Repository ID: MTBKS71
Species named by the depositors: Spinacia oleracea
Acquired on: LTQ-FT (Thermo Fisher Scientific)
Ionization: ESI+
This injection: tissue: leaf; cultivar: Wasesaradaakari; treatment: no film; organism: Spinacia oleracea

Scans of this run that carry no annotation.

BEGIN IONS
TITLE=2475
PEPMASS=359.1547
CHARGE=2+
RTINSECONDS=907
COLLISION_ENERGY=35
165.0514 16
336.2545 100
344.0384 4
492.2279 7
536.1009 30
END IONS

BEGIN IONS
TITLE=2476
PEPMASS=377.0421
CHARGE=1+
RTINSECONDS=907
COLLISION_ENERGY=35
307.9321 61
308.9303 100
END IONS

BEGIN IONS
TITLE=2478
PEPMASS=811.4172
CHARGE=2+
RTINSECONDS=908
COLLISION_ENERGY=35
665.9650 39
666.9465 8
680.0574 100
681.0237 17
722.6557 25
723.6179 5
728.1080 7
736.2989 86
736.9555 95
787.8098 15
788.6010 18
793.0842 14
794.0483 8
994.4150 7
995.3953 5
1065.4277 15
1066.3966 8
1164.4437 31
1165.4897 23
1166.4210 7
1221.4746 16
1222.4829 12
1223.4675 4
END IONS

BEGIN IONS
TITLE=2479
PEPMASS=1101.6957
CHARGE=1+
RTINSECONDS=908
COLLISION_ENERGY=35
339.0805 4
485.2448 14
486.1562 9
607.3964 9
647.2906 23
665.2644 100
891.2568 4
892.3370 5
1043.4663 17
1083.4905 20
END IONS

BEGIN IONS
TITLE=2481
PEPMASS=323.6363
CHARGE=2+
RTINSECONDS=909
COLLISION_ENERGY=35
165.1243 15
268.1715 20
300.6890 100
421.1663 8
465.0846 19
END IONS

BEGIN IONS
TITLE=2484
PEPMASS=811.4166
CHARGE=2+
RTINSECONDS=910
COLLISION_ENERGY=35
308.1783 6
666.0248 34
666.9377 9
679.7560 62
680.5097 71
722.3406 18
722.9788 24
727.5941 9
736.3392 95
737.1044 100
787.8192 15
788.4868 19
793.1139 11
793.8437 5
994.4921 7
995.5452 4
1065.4130 15
1066.4131 10
1164.4987 32
1165.4806 25
1166.4562 6
1221.4811 13
1222.4954 15
1223.5715 5
END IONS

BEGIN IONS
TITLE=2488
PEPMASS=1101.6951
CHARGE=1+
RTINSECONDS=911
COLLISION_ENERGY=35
339.3087 4
391.1636 4
485.2710 18
486.2743 11
504.3054 5
514.2700 4
607.2438 12
647.1918 22
665.2718 100
891.4261 6
892.3264 5
988.3252 4
1043.2988 19
1083.4418 24
END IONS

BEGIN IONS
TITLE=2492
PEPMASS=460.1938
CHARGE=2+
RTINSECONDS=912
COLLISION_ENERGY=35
313.1585 100
331.2084 7
END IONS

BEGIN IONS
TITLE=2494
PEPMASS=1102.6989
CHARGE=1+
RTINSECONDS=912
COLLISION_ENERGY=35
339.2123 5
340.2850 7
357.0359 5
485.1574 14
486.1749 26
487.2544 10
504.3607 5
515.3746 4
536.2042 5
607.4269 12
608.2915 9
632.2640 7
633.3972 4
647.3201 26
648.3466 28
665.2509 79
666.2274 100
834.3612 4
835.3263 5
892.3473 8
893.3218 11
971.4683 7
989.4858 8
1044.3071 23
1084.6914 41
END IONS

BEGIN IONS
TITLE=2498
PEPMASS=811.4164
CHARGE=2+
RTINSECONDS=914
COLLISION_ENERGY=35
666.0615 24
666.9294 4
679.7263 32
680.4689 49
722.6189 19
727.6710 6
736.5593 100
737.4494 18
787.7641 8
788.4761 14
793.1078 9
793.9997 5
994.3804 6
995.5147 4
1065.4495 9
1066.4492 7
1164.4568 19
1165.4702 15
1166.4481 4
1221.4913 11
1222.5084 7
END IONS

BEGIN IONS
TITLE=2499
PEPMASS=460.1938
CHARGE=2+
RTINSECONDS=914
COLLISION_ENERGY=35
313.1411 100
331.1190 8
END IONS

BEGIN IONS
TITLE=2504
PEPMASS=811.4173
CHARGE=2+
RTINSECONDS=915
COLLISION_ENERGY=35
666.0593 21
679.7180 30
680.4628 44
722.6252 16
727.6695 6
736.5810 100
737.4443 16
787.7911 8
788.5840 13
793.1037 7
1065.3601 7
1066.3649 6
1164.4364 18
1165.4333 16
1166.4155 4
1221.5396 9
1222.5148 7
END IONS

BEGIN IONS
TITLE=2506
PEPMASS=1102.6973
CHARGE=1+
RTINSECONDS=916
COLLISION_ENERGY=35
339.2274 11
340.0560 6
392.3832 5
485.3229 13
486.3724 21
504.2841 6
505.1736 6
607.4263 7
608.2751 8
632.4651 4
647.3670 14
648.3141 25
665.1878 67
666.2849 100
746.3787 6
874.9163 5
892.3104 6
893.3708 9
971.2974 5
989.4493 7
1044.2257 29
1084.5952 32
END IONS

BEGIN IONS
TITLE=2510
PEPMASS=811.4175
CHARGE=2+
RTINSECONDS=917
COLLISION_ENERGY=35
666.0246 22
667.0001 4
680.0101 61
680.9537 12
722.5641 18
723.3991 4
727.8823 8
736.5913 100
737.6012 11
787.6964 8
788.5688 12
793.0189 6
794.0353 4
994.4348 5
1065.3508 8
1066.4277 6
1164.4778 20
1165.4731 14
1166.4825 5
1221.4432 11
1222.5210 9
END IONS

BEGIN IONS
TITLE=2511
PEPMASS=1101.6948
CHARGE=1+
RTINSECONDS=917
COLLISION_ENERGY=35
339.1166 5
391.1875 5
485.2630 14
486.2090 12
504.1172 5
607.2843 14
647.2775 26
665.2939 100
891.2976 5
892.2686 6
1043.3906 11
1083.5208 22
END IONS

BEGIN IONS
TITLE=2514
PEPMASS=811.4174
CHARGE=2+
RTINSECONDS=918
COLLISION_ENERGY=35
666.1594 27
679.7608 27
680.5067 57
722.6718 19
723.4426 4
727.7956 5
736.5812 100
737.3380 21
787.8404 6
788.4972 15
793.2596 6
994.4768 4
995.4302 4
1065.3281 8
1066.4126 7
1164.5088 17
1165.5140 16
1166.5052 6
1221.4810 7
1222.5421 11
END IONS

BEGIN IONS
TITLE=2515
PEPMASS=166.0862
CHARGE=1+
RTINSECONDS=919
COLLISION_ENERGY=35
120.1017 100
149.1699 5
END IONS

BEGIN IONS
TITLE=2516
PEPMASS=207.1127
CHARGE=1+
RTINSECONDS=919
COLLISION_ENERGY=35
133.1113 66
145.1933 39
147.0990 8
151.1093 100
189.0526 7
END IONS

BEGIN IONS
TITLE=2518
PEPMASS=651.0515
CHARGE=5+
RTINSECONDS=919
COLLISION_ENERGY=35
279.7450 17
608.8044 11
616.2471 17
624.4359 12
626.4686 12
627.2772 15
628.2540 18
630.1244 20
631.2403 11
633.6192 46
635.0895 25
637.3292 100
638.9308 31
639.8712 14
738.3480 14
741.0145 15
749.7111 18
752.9041 12
756.5414 12
766.2034 17
767.2565 14
773.6726 17
777.3846 29
784.0156 13
785.4769 12
788.2294 14
791.8675 11
796.1982 21
875.7971 14
883.9585 12
884.7606 14
893.6754 19
898.8860 63
899.6993 64
900.5926 11
956.4848 19
END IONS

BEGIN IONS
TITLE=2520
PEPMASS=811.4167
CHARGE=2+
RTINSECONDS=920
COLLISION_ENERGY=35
308.2155 4
666.0600 25
666.9072 4
679.8185 41
680.4931 42
722.5945 19
727.5951 5
736.5681 100
737.3939 13
787.7060 10
788.5324 11
793.1296 8
793.9957 6
994.4553 6
1065.4407 9
1066.4148 6
1164.4249 19
1165.4449 15
1166.5688 4
1221.4763 10
1222.5391 8
END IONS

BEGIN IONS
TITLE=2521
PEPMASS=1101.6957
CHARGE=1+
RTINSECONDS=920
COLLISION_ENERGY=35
339.2160 7
391.3771 5
485.2253 13
486.2002 11
504.2473 8
598.2966 4
607.3057 11
632.1763 4
647.3024 30
665.2220 100
891.4077 6
892.3887 7
970.4440 4
988.4130 5
1043.3425 24
1083.4753 25
END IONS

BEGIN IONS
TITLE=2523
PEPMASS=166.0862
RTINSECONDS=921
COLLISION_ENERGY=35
120.0962 100
149.0487 5
END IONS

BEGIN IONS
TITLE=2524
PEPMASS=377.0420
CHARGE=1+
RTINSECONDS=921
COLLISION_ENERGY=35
307.9739 62
309.0209 100
END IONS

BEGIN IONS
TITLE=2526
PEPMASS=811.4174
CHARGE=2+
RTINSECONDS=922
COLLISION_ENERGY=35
308.1777 6
665.7565 16
666.4539 20
680.0258 100
680.9636 15
722.5954 24
723.4072 6
727.6891 5
736.2637 83
736.9955 88
787.7889 11
788.5233 18
793.1232 10
794.1349 4
994.4793 7
1065.4131 12
1066.4673 9
1164.4531 25
1165.4812 22
1166.4736 10
1221.4630 15
1222.4556 12
1223.4557 6
END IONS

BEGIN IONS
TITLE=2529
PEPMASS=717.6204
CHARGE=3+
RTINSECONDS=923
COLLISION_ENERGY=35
568.2860 8
600.5296 10
607.0472 9
615.5766 8
616.3226 8
625.4003 8
635.0737 13
638.4777 16
644.5186 18
645.4437 14
646.0980 10
651.4547 12
657.3621 28
663.4240 50
689.6838 22
692.7788 27
693.4154 14
696.4819 23
697.4335 16
698.7608 43
699.9088 69
700.6873 13
702.4370 89
703.1323 24
705.8239 100
880.8660 11
922.1403 8
970.2049 8
978.8510 20
979.6297 13
985.5876 10
995.2087 12
998.4999 38
999.2505 10
1007.5803 31
1008.3763 14
END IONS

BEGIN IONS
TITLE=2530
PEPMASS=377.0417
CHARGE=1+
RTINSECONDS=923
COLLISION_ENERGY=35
307.9629 66
309.0320 100
END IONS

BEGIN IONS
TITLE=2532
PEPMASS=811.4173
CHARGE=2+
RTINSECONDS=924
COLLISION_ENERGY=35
308.2370 5
665.8764 18
666.4908 24
679.7649 47
680.4604 69
722.6441 26
723.3955 6
728.0868 10
736.3287 82
737.0051 100
787.7726 11
788.5153 21
793.2455 7
794.0977 6
994.3974 6
995.5139 5
1065.3730 12
1066.4426 10
1164.4761 25
1165.4984 21
1166.5908 5
1221.4817 15
1222.5247 14
END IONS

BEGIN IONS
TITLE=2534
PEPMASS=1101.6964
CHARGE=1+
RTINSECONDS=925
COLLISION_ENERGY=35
339.2078 8
485.3317 16
486.2912 7
504.2568 5
607.3087 12
632.2415 4
647.2001 25
665.2629 100
891.3329 6
892.4110 5
988.4575 5
1043.3840 16
1083.4592 20
END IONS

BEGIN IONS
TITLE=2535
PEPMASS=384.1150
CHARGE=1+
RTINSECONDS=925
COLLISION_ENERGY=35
252.0823 100
END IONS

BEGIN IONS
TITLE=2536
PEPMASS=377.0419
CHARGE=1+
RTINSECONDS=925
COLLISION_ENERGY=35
308.0675 58
309.1122 100
END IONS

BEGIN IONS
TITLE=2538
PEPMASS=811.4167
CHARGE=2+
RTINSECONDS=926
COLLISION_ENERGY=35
308.2476 4
666.1143 22
666.9137 4
680.0845 66
680.9361 16
722.6483 16
723.4881 6
727.6359 7
736.6086 100
737.4537 16
788.0883 17
788.9536 6
792.9550 4
793.8630 5
994.3095 4
1065.3882 8
1066.4446 6
1164.4375 17
1165.3821 20
1166.4165 5
1221.5525 10
1222.4465 9
END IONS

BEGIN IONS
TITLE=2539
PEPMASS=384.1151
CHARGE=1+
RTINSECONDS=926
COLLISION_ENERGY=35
252.0967 100
END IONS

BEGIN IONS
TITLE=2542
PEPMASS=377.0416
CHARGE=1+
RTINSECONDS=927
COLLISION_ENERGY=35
307.9376 59
308.9305 100
END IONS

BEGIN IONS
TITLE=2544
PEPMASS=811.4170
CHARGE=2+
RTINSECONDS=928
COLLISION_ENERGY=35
666.1003 23
666.8880 6
679.8139 41
680.4554 52
681.4672 4
722.6561 23
723.5429 4
727.7106 6
736.5789 100
737.4648 28
788.1628 13
793.1651 6
793.7704 5
994.4317 5
995.4222 5
1065.4242 10
1066.4755 8
1164.5099 18
1165.4717 16
1166.4333 5
1221.4263 12
1222.5303 10
END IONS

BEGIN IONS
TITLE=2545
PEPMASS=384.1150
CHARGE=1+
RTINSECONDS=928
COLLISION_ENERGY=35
252.1097 100
END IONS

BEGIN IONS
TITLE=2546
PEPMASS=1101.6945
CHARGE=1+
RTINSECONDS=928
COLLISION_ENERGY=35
339.2582 5
485.3040 14
486.3130 7
504.1917 4
607.3013 10
632.2240 5
647.2108 22
665.2006 100
891.3575 7
892.2936 5
988.3737 4
1043.3444 23
1083.5052 24
END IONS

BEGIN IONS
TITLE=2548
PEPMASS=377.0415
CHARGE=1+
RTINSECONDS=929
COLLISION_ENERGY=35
307.9783 58
309.0156 100
END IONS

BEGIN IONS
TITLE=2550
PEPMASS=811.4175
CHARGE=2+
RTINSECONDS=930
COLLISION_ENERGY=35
665.8627 13
666.4740 13
679.7100 28
680.4117 55
722.8182 25
728.1253 7
736.6398 100
737.4199 17
788.1382 17
793.0377 7
794.1367 5
994.3764 4
995.4892 4
1065.3777 7
1066.4454 6
1164.4929 17
1165.4548 19
1166.4777 4
1221.5138 7
1222.5106 11
END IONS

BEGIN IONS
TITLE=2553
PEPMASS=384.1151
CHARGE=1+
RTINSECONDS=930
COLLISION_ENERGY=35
252.0792 100
END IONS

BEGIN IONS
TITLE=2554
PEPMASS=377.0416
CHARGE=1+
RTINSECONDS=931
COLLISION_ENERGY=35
307.9672 100
308.9804 85
END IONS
